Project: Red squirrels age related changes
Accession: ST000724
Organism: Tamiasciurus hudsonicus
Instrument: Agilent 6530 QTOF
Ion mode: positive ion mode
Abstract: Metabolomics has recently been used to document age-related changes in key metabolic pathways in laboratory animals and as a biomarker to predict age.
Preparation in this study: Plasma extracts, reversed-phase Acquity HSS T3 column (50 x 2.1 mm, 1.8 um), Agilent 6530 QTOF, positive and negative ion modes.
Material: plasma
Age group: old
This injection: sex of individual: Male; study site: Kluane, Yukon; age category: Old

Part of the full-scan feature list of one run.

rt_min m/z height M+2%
21.85 602.278 6.4e3 -
21.85 104.107 4.7e3 -
21.85 592.250 3.8e3 -
21.85 756.448 3.7e3 -
21.85 468.269 3.3e3 -
21.85 600.262 3.1e3 -
21.86 556.281 7.2e3 23
21.86 529.311 2.8e3 -
21.86 798.964 1.3e4 -
21.86 288.625 5.3e3 -
21.86 897.572 5.1e3 26
21.86 500.313 3.4e3 -
21.87 546.285 1.7e4 -
21.87 545.284 1.0e4 -
21.87 804.942 8.4e3 -
21.87 286.625 7.1e3 -
21.87 803.941 5.8e3 -
21.87 803.440 2.9e3 -
21.88 482.325 1.5e4 6
21.88 287.626 1.2e4 -
21.88 544.783 5.5e3 -
21.90 993.597 1.8e4 23
21.90 428.374 1.3e4 -
21.90 774.933 4.2e3 -
21.90 525.790 3.2e3 -
21.91 427.765 1.1e4 -
21.91 311.221 7.6e3 -
21.91 516.775 6.3e3 -
21.91 504.307 4.2e3 -
21.91 598.268 3.5e3 -
21.91 951.553 3.4e3 -
21.91 257.616 6.8e3 -
21.91 345.098 5.1e3 -
21.91 428.761 2.8e3 -
21.92 298.271 1.3e4 -
21.92 301.217 1.1e4 -
21.92 239.200 3.9e3 -
21.93 337.210 1.3e4 -
21.93 389.305 1.1e4 -
21.93 561.487 7.7e3 -
